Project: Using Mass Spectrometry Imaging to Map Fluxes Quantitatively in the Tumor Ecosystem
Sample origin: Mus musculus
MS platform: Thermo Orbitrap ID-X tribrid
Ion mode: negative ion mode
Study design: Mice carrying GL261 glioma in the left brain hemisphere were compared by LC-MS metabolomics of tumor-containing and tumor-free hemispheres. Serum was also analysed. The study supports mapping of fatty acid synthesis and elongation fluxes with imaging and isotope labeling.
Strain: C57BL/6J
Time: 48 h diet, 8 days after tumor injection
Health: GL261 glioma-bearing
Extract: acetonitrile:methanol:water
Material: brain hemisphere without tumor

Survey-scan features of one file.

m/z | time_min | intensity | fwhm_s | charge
78.743 | 3.93 | 3.0e3 | 15 | -
78.781 | 3.93 | 3.0e3 | 15 | -
129.056 | 3.93 | 2.4e3 | 9 | -
179.056 | 3.93 | 2.0e3 | 13 | -
326.961 | 3.93 | 1.5e3 | 19 | -
298.807 | 3.93 | 1.3e3 | 109 | -
132.868 | 3.96 | 4.9e3 | 8 | -
686.143 | 3.96 | 4.8e3 | 9 | -
350.109 | 3.96 | 4.2e3 | 19 | 1
78.706 | 3.96 | 3.1e3 | 15 | -
632.047 | 3.96 | 2.7e3 | 13 | -
708.317 | 3.96 | 2.7e3 | 17 | -
214.022 | 3.96 | 2.6e3 | 15 | -
78.780 | 3.96 | 1.9e3 | 17 | -
708.650 | 3.96 | 1.5e3 | 17 | 3
105.019 | 3.99 | 1.7e4 | 11 | -
130.087 | 3.99 | 1.1e4 | 17 | -
228.990 | 3.99 | 9.3e3 | 20 | -
152.994 | 3.99 | 8.2e3 | 15 | -
108.020 | 3.99 | 7.3e3 | 9 | -
625.037 | 3.99 | 3.9e3 | 17 | -
178.072 | 3.99 | 3.4e3 | 13 | -
625.289 | 3.99 | 2.5e3 | 17 | -
632.298 | 3.99 | 2.2e3 | 22 | -
202.109 | 3.99 | 2.0e3 | 17 | -
152.023 | 3.99 | 1.9e3 | 19 | -
187.042 | 4.02 | 2.6e3 | 13 | -
185.155 | 4.02 | 1.4e3 | 40 | -
78.744 | 4.02 | 1.3e3 | 17 | -
718.029 | 4.06 | 8.9e3 | 9 | -
187.097 | 4.06 | 2.2e3 | 13 | -
136.862 | 4.06 | 1.9e3 | 24 | -
158.119 | 4.06 | 1.8e3 | 15 | -
135.030 | 4.09 | 1.5e4 | 9 | 1
98.967 | 4.09 | 9.1e3 | 9 | -
173.057 | 4.09 | 8.7e3 | 9 | -
88.040 | 4.09 | 6.0e3 | 15 | -
92.928 | 4.09 | 4.3e3 | 13 | -
625.042 | 4.09 | 3.3e3 | 11 | -
506.166 | 4.09 | 1.9e3 | 9 | -
714.016 | 4.09 | 1.4e3 | 11 | -
86.007 | 4.09 | 1.3e3 | 64 | -
173.009 | 4.12 | 2.3e4 | 38 | -
126.905 | 4.12 | 2.3e4 | 40 | -
134.893 | 4.12 | 2.3e4 | 7 | -
571.132 | 4.12 | 1.6e4 | 13 | 1
535.153 | 4.12 | 1.3e4 | 15 | 1
92.026 | 4.12 | 1.0e4 | 9 | -
132.900 | 4.12 | 9.6e3 | 11 | -
125.900 | 4.12 | 9.6e3 | 30 | -
125.899 | 4.12 | 7.7e3 | 15 | -
173.494 | 4.12 | 6.2e3 | 76 | -
102.020 | 4.12 | 5.4e3 | 20 | -
119.035 | 4.12 | 5.0e3 | 9 | -
289.056 | 4.12 | 4.4e3 | 22 | -
242.044 | 4.12 | 3.8e3 | 9 | -
127.897 | 4.12 | 3.3e3 | 21 | -
327.029 | 4.12 | 3.3e3 | 13 | -
624.790 | 4.12 | 3.2e3 | 22 | -
169.834 | 4.12 | 2.9e3 | 17 | -
267.061 | 4.12 | 2.8e3 | 11 | -
248.054 | 4.12 | 2.5e3 | 17 | -
621.294 | 4.12 | 2.4e3 | 19 | -
74.991 | 4.12 | 2.1e3 | 47 | -
171.832 | 4.12 | 1.5e3 | 17 | -
135.895 | 4.15 | 2.4e4 | 18 | 1
210.983 | 4.15 | 1.7e4 | 17 | 1
535.156 | 4.15 | 1.5e4 | 15 | 1
210.932 | 4.15 | 1.3e4 | 17 | -
149.045 | 4.15 | 1.0e4 | 7 | -
140.986 | 4.15 | 6.1e3 | 20 | -
94.925 | 4.15 | 5.7e3 | 9 | -
75.009 | 4.15 | 5.0e3 | 17 | -
209.934 | 4.15 | 3.3e3 | 15 | -
819.715 | 4.15 | 3.2e3 | 19 | 3
621.797 | 4.15 | 3.1e3 | 19 | -
124.988 | 4.15 | 3.0e3 | 13 | -
330.069 | 4.15 | 2.9e3 | 11 | -
94.984 | 4.15 | 2.9e3 | 17 | -
227.007 | 4.15 | 2.7e3 | 17 | -
330.919 | 4.15 | 2.2e3 | 17 | -
121.051 | 4.15 | 2.0e3 | 11 | -
74.025 | 4.15 | 1.8e3 | 17 | -
157.087 | 4.15 | 1.8e3 | 58 | -
478.162 | 4.15 | 1.7e3 | 20 | -
288.778 | 4.15 | 1.7e3 | 11 | -
123.021 | 4.15 | 1.5e3 | 19 | -
133.051 | 4.15 | 1.4e3 | 9 | -
156.066 | 4.15 | 1.4e3 | 38 | -
441.090 | 4.15 | 1.4e3 | 22 | -
155.046 | 4.15 | 1.4e3 | 28 | -
173.057 | 4.18 | 1.8e4 | 9 | -
197.808 | 4.18 | 1.2e4 | 13 | -
614.285 | 4.18 | 9.3e3 | 9 | 2
614.534 | 4.18 | 8.1e3 | 13 | 2
325.032 | 4.18 | 8.1e3 | 15 | -
187.098 | 4.18 | 6.3e3 | 9 | -
303.045 | 4.18 | 6.3e3 | 9 | 1
819.382 | 4.18 | 6.0e3 | 13 | 3
132.030 | 4.18 | 5.5e3 | 11 | -
621.544 | 4.18 | 4.0e3 | 17 | 2
288.909 | 4.18 | 3.5e3 | 15 | -
189.004 | 4.18 | 2.9e3 | 125 | -
115.040 | 4.18 | 2.8e3 | 64 | -
226.987 | 4.18 | 2.7e3 | 17 | -
593.114 | 4.18 | 2.6e3 | 9 | -
160.842 | 4.18 | 2.4e3 | 9 | -
138.890 | 4.18 | 2.2e3 | 17 | -
833.386 | 4.18 | 2.0e3 | 15 | -
820.566 | 4.18 | 1.5e3 | 53 | -
828.725 | 4.18 | 1.5e3 | 9 | 3
142.998 | 4.21 | 2.4e4 | 19 | -
119.035 | 4.21 | 2.1e4 | 7 | -
132.868 | 4.21 | 2.0e4 | 17 | -
149.045 | 4.21 | 1.9e4 | 11 | -
98.967 | 4.21 | 1.3e4 | 9 | -
136.890 | 4.21 | 1.0e4 | 13 | -
134.866 | 4.21 | 8.7e3 | 13 | -
195.811 | 4.21 | 7.9e3 | 11 | -
614.538 | 4.21 | 7.4e3 | 26 | 2
96.969 | 4.21 | 6.7e3 | 7 | -
614.287 | 4.21 | 6.1e3 | 22 | 2
199.805 | 4.21 | 5.0e3 | 13 | -
286.912 | 4.21 | 4.9e3 | 17 | -
208.983 | 4.21 | 4.7e3 | 11 | -
167.837 | 4.21 | 4.0e3 | 17 | -
127.897 | 4.21 | 3.8e3 | 27 | -
123.901 | 4.21 | 3.7e3 | 22 | -
449.025 | 4.21 | 3.5e3 | 17 | -
245.007 | 4.21 | 3.4e3 | 13 | -
397.080 | 4.21 | 3.1e3 | 13 | -
399.077 | 4.21 | 3.0e3 | 9 | -
132.866 | 4.21 | 2.7e3 | 17 | -
153.869 | 4.21 | 2.6e3 | 13 | -
135.893 | 4.21 | 2.2e3 | 20 | -
255.229 | 4.21 | 2.1e3 | 15 | -
117.056 | 4.21 | 2.1e3 | 89 | -
625.292 | 4.21 | 2.0e3 | 22 | -
448.029 | 4.21 | 1.5e3 | 13 | -
327.057 | 4.24 | 1.9e4 | 9 | 1
134.865 | 4.24 | 1.2e4 | 15 | -
92.928 | 4.24 | 1.1e4 | 11 | -
125.900 | 4.24 | 1.0e4 | 28 | -
246.057 | 4.24 | 7.0e3 | 15 | -
196.065 | 4.24 | 6.9e3 | 15 | -
75.009 | 4.24 | 6.4e3 | 17 | -
614.785 | 4.24 | 5.7e3 | 24 | -
312.908 | 4.24 | 5.4e3 | 13 | -
136.863 | 4.24 | 5.0e3 | 15 | -
179.056 | 4.24 | 5.0e3 | 13 | -
228.088 | 4.24 | 4.3e3 | 13 | -
117.019 | 4.24 | 4.2e3 | 57 | -
316.981 | 4.24 | 4.1e3 | 15 | -
264.088 | 4.24 | 4.0e3 | 9 | -
171.139 | 4.24 | 3.8e3 | 7 | -
239.004 | 4.24 | 3.7e3 | 9 | -
209.989 | 4.24 | 3.5e3 | 18 | -
116.934 | 4.24 | 3.4e3 | 55 | -
237.025 | 4.24 | 3.2e3 | 24 | -
129.056 | 4.24 | 2.9e3 | 29 | -
163.025 | 4.24 | 2.6e3 | 7 | -
172.001 | 4.24 | 2.5e3 | 15 | -
116.035 | 4.24 | 2.4e3 | 67 | -
314.906 | 4.24 | 2.3e3 | 18 | -
130.957 | 4.24 | 2.3e3 | 13 | -
308.995 | 4.24 | 2.2e3 | 6 | -
114.020 | 4.24 | 1.7e3 | 123 | -
527.001 | 4.24 | 1.5e3 | 13 | -
74.962 | 4.24 | 1.5e3 | 18 | -
394.958 | 4.24 | 1.5e3 | 7 | -
177.040 | 4.24 | 1.5e3 | 26 | -
334.991 | 4.24 | 1.5e3 | 9 | -
190.036 | 4.27 | 1.1e4 | 20 | -
78.967 | 4.27 | 5.5e3 | 17 | -
78.974 | 4.27 | 1.3e3 | 98 | -
179.056 | 4.30 | 2.1e4 | 8 | -
187.061 | 4.30 | 1.2e4 | 11 | 1
102.020 | 4.30 | 7.6e3 | 10 | -
163.061 | 4.30 | 5.7e3 | 8 | -
83.014 | 4.30 | 5.3e3 | 23 | -
98.025 | 4.30 | 4.6e3 | 58 | -
143.071 | 4.30 | 3.0e3 | 15 | -
615.291 | 4.30 | 1.8e3 | 8 | -
205.083 | 4.30 | 1.6e3 | 13 | -
384.097 | 4.30 | 1.4e3 | 25 | -
71.014 | 4.33 | 1.5e4 | 32 | -
209.030 | 4.33 | 1.2e4 | 19 | -
254.010 | 4.33 | 7.5e3 | 19 | -
117.929 | 4.33 | 4.4e3 | 13 | -
621.295 | 4.33 | 3.6e3 | 13 | -
212.023 | 4.33 | 2.7e3 | 10 | -
254.010 | 4.33 | 2.4e3 | 15 | -
79.957 | 4.33 | 1.9e3 | 30 | -
173.006 | 4.33 | 1.3e3 | 11 | -
181.029 | 4.37 | 1.6e4 | 8 | -
85.030 | 4.37 | 1.6e4 | 79 | -
148.043 | 4.37 | 1.1e4 | 8 | -
347.025 | 4.37 | 4.1e3 | 17 | -
121.041 | 4.37 | 2.8e3 | 44 | -
819.387 | 4.37 | 2.7e3 | 12 | -
354.960 | 4.37 | 2.6e3 | 21 | -
194.991 | 4.37 | 2.4e3 | 19 | -
468.959 | 4.37 | 1.6e3 | 29 | -
191.039 | 4.37 | 1.4e3 | 23 | -
94.001 | 4.37 | 1.3e3 | 117 | -
83.025 | 4.40 | 1.3e4 | 71 | -
88.040 | 4.40 | 6.9e3 | 19 | -
194.940 | 4.40 | 6.1e3 | 10 | -
92.022 | 4.40 | 5.8e3 | 36 | -
365.036 | 4.40 | 5.1e3 | 15 | -
372.971 | 4.40 | 4.5e3 | 27 | -
93.019 | 4.40 | 4.2e3 | 10 | -
103.043 | 4.40 | 3.5e3 | 6 | -
253.032 | 4.40 | 3.3e3 | 23 | -
168.050 | 4.40 | 2.9e3 | 13 | -
74.025 | 4.40 | 2.7e3 | 17 | -
546.937 | 4.40 | 2.4e3 | 19 | -
305.081 | 4.40 | 2.2e3 | 12 | -
189.040 | 4.40 | 2.0e3 | 10 | -
88.004 | 4.40 | 1.9e3 | 15 | -
223.028 | 4.40 | 1.7e3 | 8 | -
364.052 | 4.40 | 1.4e3 | 12 | -
303.233 | 4.40 | 1.4e3 | 46 | -
94.990 | 4.40 | 1.3e3 | 27 | -
136.040 | 4.40 | 1.3e3 | 41 | -
87.009 | 4.43 | 1.4e4 | 47 | -
134.047 | 4.43 | 9.9e3 | 13 | -
99.020 | 4.43 | 3.8e3 | 32 | -
211.039 | 4.43 | 3.1e3 | 12 | -
805.379 | 4.43 | 2.1e3 | 8 | 3
209.067 | 4.43 | 1.8e3 | 10 | -
308.956 | 4.43 | 1.8e3 | 15 | -
124.040 | 4.43 | 1.5e3 | 51 | -
207.051 | 4.43 | 1.4e3 | 35 | -
146.025 | 4.43 | 1.3e3 | 159 | -
117.929 | 4.46 | 5.4e3 | 17 | -
155.002 | 4.46 | 4.9e3 | 15 | -
100.986 | 4.46 | 4.5e3 | 15 | -
87.003 | 4.46 | 4.3e3 | 32 | -
371.083 | 4.46 | 3.4e3 | 15 | -
144.975 | 4.46 | 3.0e3 | 25 | -
361.008 | 4.46 | 2.7e3 | 15 | -
340.070 | 4.46 | 2.5e3 | 10 | -
89.941 | 4.46 | 2.2e3 | 15 | -
142.051 | 4.46 | 2.2e3 | 13 | -
175.072 | 4.46 | 1.9e3 | 21 | -
160.061 | 4.46 | 1.8e3 | 13 | -
250.987 | 4.46 | 1.5e3 | 17 | -
196.903 | 4.46 | 1.5e3 | 13 | -
272.883 | 4.49 | 1.2e4 | 44 | -
383.047 | 4.49 | 1.0e4 | 21 | 1
401.057 | 4.49 | 7.3e3 | 19 | 1
92.022 | 4.49 | 7.0e3 | 12 | -
474.843 | 4.49 | 6.6e3 | 59 | -
165.040 | 4.49 | 5.9e3 | 13 | -
155.947 | 4.49 | 5.2e3 | 13 | -
322.009 | 4.49 | 4.3e3 | 12 | -
170.997 | 4.49 | 4.2e3 | 46 | -
251.068 | 4.49 | 3.6e3 | 10 | -
390.981 | 4.49 | 3.4e3 | 57 | -
328.964 | 4.49 | 2.7e3 | 23 | -
87.045 | 4.49 | 2.5e3 | 29 | -
350.860 | 4.49 | 2.2e3 | 54 | -
256.086 | 4.49 | 2.1e3 | 25 | -
283.030 | 4.49 | 2.0e3 | 15 | -
820.574 | 4.49 | 1.9e3 | 42 | -
175.061 | 4.49 | 1.8e3 | 21 | -
133.014 | 4.49 | 1.8e3 | 61 | -
259.130 | 4.49 | 1.7e3 | 15 | -
632.173 | 4.49 | 1.6e3 | 35 | -
84.009 | 4.49 | 1.4e3 | 133 | -
321.046 | 4.49 | 1.3e3 | 25 | -
91.021 | 4.53 | 2.3e4 | 12 | -
336.898 | 4.53 | 1.4e4 | 63 | 1
254.012 | 4.53 | 1.3e4 | 21 | -
154.945 | 4.53 | 7.9e3 | 12 | -
222.098 | 4.53 | 6.6e3 | 15 | -
252.066 | 4.53 | 6.3e3 | 13 | -
195.906 | 4.53 | 6.2e3 | 63 | -
194.903 | 4.53 | 5.0e3 | 23 | -
805.381 | 4.53 | 4.9e3 | 13 | 3
93.019 | 4.53 | 4.4e3 | 50 | -
126.903 | 4.53 | 3.1e3 | 15 | -
75.962 | 4.53 | 3.1e3 | 60 | -
255.228 | 4.53 | 3.0e3 | 13 | -
273.883 | 4.53 | 2.5e3 | 21 | -
611.042 | 4.53 | 2.1e3 | 29 | -
610.792 | 4.53 | 2.1e3 | 13 | 2
473.846 | 4.53 | 1.7e3 | 46 | -
416.873 | 4.53 | 1.3e3 | 50 | -
604.034 | 4.56 | 9.8e3 | 19 | -
276.932 | 4.56 | 8.2e3 | 65 | -
130.931 | 4.56 | 8.0e3 | 40 | -
603.783 | 4.56 | 7.3e3 | 17 | 2
174.957 | 4.56 | 5.3e3 | 34 | -
396.865 | 4.56 | 4.5e3 | 60 | -
604.536 | 4.56 | 2.9e3 | 12 | -
358.880 | 4.56 | 2.3e3 | 17 | -
154.087 | 4.56 | 1.8e3 | 52 | -
413.880 | 4.56 | 1.8e3 | 56 | -
450.948 | 4.56 | 1.7e3 | 40 | -
436.858 | 4.56 | 1.7e3 | 35 | -
96.960 | 4.56 | 1.6e3 | 34 | -
518.850 | 4.56 | 1.6e3 | 12 | -
234.914 | 4.56 | 1.4e3 | 13 | -
112.986 | 4.59 | 2.4e4 | 36 | -
173.957 | 4.59 | 7.3e3 | 27 | -
100.986 | 4.59 | 4.6e3 | 8 | -
163.025 | 4.59 | 2.5e3 | 8 | -
93.973 | 4.59 | 1.7e3 | 23 | -
138.987 | 4.59 | 1.3e3 | 27 | -
77.970 | 4.62 | 1.0e4 | 73 | -
111.020 | 4.62 | 5.6e3 | 15 | -
80.975 | 4.62 | 2.2e3 | 29 | -
287.052 | 4.65 | 2.0e4 | 12 | 1
147.028 | 4.65 | 6.2e3 | 37 | -
152.996 | 4.65 | 5.2e3 | 10 | -
264.060 | 4.65 | 5.0e3 | 12 | -
225.065 | 4.65 | 4.3e3 | 13 | -
110.036 | 4.65 | 3.9e3 | 12 | -
116.050 | 4.65 | 3.0e3 | 12 | -
709.019 | 4.65 | 2.7e3 | 17 | 3
109.041 | 4.65 | 2.5e3 | 17 | -
288.084 | 4.65 | 1.8e3 | 12 | -
377.048 | 4.65 | 1.7e3 | 10 | -
424.030 | 4.65 | 1.3e3 | 12 | -
243.062 | 4.69 | 1.8e4 | 12 | -
136.033 | 4.69 | 4.5e3 | 6 | -
603.786 | 4.69 | 4.3e3 | 12 | -
127.897 | 4.69 | 2.7e3 | 8 | -
283.069 | 4.69 | 2.4e3 | 10 | -
153.031 | 4.69 | 2.3e3 | 13 | -
327.057 | 4.72 | 1.5e4 | 12 | 1
316.981 | 4.72 | 9.6e3 | 13 | -
239.004 | 4.72 | 8.0e3 | 13 | -
134.047 | 4.72 | 6.7e3 | 82 | -
155.947 | 4.72 | 6.4e3 | 13 | -
78.967 | 4.72 | 5.9e3 | 8 | -
100.986 | 4.72 | 5.2e3 | 8 | -
334.992 | 4.72 | 5.1e3 | 12 | -
105.936 | 4.72 | 5.1e3 | 19 | -
203.079 | 4.72 | 2.9e3 | 13 | -
101.061 | 4.72 | 2.9e3 | 25 | -
315.984 | 4.72 | 2.9e3 | 12 | -
376.118 | 4.72 | 2.8e3 | 10 | -
205.072 | 4.72 | 2.8e3 | 13 | -
394.959 | 4.72 | 2.7e3 | 12 | -
107.934 | 4.72 | 2.6e3 | 19 | -
386.972 | 4.72 | 2.4e3 | 12 | -
189.077 | 4.72 | 2.3e3 | 13 | -
96.009 | 4.72 | 2.3e3 | 132 | -
238.007 | 4.72 | 1.9e3 | 10 | -
234.923 | 4.72 | 1.9e3 | 35 | -
123.045 | 4.72 | 1.9e3 | 12 | -
137.034 | 4.72 | 1.7e3 | 12 | -
157.012 | 4.72 | 1.3e3 | 8 | -
308.995 | 4.75 | 8.8e3 | 12 | -
114.936 | 4.75 | 7.9e3 | 51 | -
163.025 | 4.75 | 3.9e3 | 10 | -
239.140 | 4.75 | 2.3e3 | 46 | -
298.914 | 4.75 | 1.9e3 | 40 | -
74.025 | 4.75 | 1.8e3 | 10 | -
218.963 | 4.75 | 1.5e3 | 46 | -
125.036 | 4.75 | 1.3e3 | 83 | -
216.088 | 4.78 | 1.9e4 | 12 | 1
211.001 | 4.78 | 1.9e4 | 6 | 1
75.009 | 4.78 | 5.1e3 | 21 | -
135.027 | 4.78 | 3.9e3 | 12 | -
175.025 | 4.78 | 2.8e3 | 17 | -
185.082 | 4.78 | 1.6e3 | 65 | -
91.021 | 4.81 | 2.4e4 | 21 | -
89.024 | 4.81 | 2.1e4 | 36 | -
165.040 | 4.81 | 2.0e4 | 15 | -
166.052 | 4.81 | 1.0e4 | 60 | 1
125.900 | 4.81 | 8.0e3 | 36 | -
455.098 | 4.81 | 3.4e3 | 14 | -
370.869 | 4.81 | 3.3e3 | 54 | -
255.229 | 4.81 | 3.2e3 | 31 | -
166.051 | 4.81 | 2.5e3 | 65 | -
235.950 | 4.81 | 2.1e3 | 36 | -
190.051 | 4.81 | 2.0e3 | 12 | -
415.876 | 4.81 | 2.0e3 | 46 | -
277.931 | 4.81 | 1.6e3 | 48 | -
514.835 | 4.81 | 1.4e3 | 44 | -
232.921 | 4.81 | 1.3e3 | 21 | -
95.979 | 4.85 | 4.8e3 | 31 | -
102.056 | 4.85 | 4.1e3 | 8 | -
233.078 | 4.85 | 2.3e3 | 10 | -
384.966 | 4.85 | 1.7e3 | 8 | -
397.865 | 4.85 | 1.6e3 | 56 | -
185.012 | 4.88 | 1.0e4 | 8 | -
151.061 | 4.88 | 8.4e3 | 8 | -
71.014 | 4.88 | 5.9e3 | 27 | -
92.025 | 4.88 | 3.7e3 | 31 | -
117.019 | 4.88 | 3.0e3 | 25 | -
134.973 | 4.88 | 2.9e3 | 35 | -
161.057 | 4.88 | 2.2e3 | 10 | -
174.947 | 4.88 | 1.5e3 | 42 | -
78.959 | 4.91 | 2.0e4 | 31 | -
157.123 | 4.91 | 8.8e3 | 51 | -
